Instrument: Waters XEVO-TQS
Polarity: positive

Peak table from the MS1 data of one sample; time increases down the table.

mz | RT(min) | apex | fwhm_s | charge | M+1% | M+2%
157.317 | 7.94 | 4.9e6 | 24 | - | - | -
475.748 | 7.94 | 4.9e6 | 7 | - | - | -
166.794 | 7.94 | 4.9e6 | 120 | - | - | -
475.876 | 7.94 | 4.6e6 | 5 | - | - | -
476.196 | 7.94 | 4.5e6 | 6 | - | - | -
240.373 | 7.94 | 3.9e6 | 11 | - | - | -
133.942 | 7.94 | 3.8e6 | 24 | - | - | -
189.144 | 7.95 | 5.6e6 | 83 | - | - | -
455.452 | 7.95 | 5.0e6 | 6 | - | - | -
165.898 | 7.95 | 4.9e6 | 17 | - | - | -
186.839 | 7.95 | 4.2e6 | 22 | - | - | -
455.324 | 7.95 | 4.0e6 | 4 | - | - | -
239.733 | 7.95 | 3.5e6 | 14 | - | - | -
118.444 | 7.97 | 4.8e6 | 119 | - | - | -
134.134 | 7.97 | 4.6e6 | 12 | - | - | -
138.553 | 7.97 | 4.0e6 | 15 | - | - | -
622.876 | 7.99 | 7.5e6 | 5 | - | - | -
623.004 | 7.99 | 5.6e6 | 4 | - | - | -
623.516 | 7.99 | 5.3e6 | 4 | - | - | -
183.893 | 7.99 | 4.1e6 | 9 | - | - | -
176.656 | 7.99 | 3.5e6 | 8 | - | - | -
167.179 | 8.00 | 5.2e6 | 138 | - | - | -
167.051 | 8.00 | 4.2e6 | 11 | - | - | -
144.445 | 8.00 | 3.8e6 | 15 | - | - | -
120.749 | 8.02 | 6.1e6 | 7 | - | - | -
260.928 | 8.02 | 5.2e6 | 16 | - | - | -
121.326 | 8.02 | 4.5e6 | 8 | - | - | -
261.056 | 8.02 | 4.5e6 | 17 | - | - | -
187.159 | 8.02 | 4.3e6 | 28 | - | - | -
158.982 | 8.02 | 4.3e6 | 10 | - | - | -
260.736 | 8.02 | 4.2e6 | 19 | - | - | -
261.120 | 8.04 | 5.9e6 | 25 | - | - | -
239.989 | 8.04 | 5.7e6 | 17 | - | - | -
305.239 | 8.04 | 4.9e6 | 34 | - | - | -
261.377 | 8.04 | 4.8e6 | 27 | - | - | -
227.822 | 8.04 | 4.7e6 | 22 | - | - | -
116.138 | 8.04 | 4.5e6 | 12 | - | - | -
166.154 | 8.04 | 3.8e6 | 4 | - | - | -
183.765 | 8.05 | 4.0e6 | 8 | - | - | -
55.681 | 8.05 | 3.7e6 | 10 | - | - | -
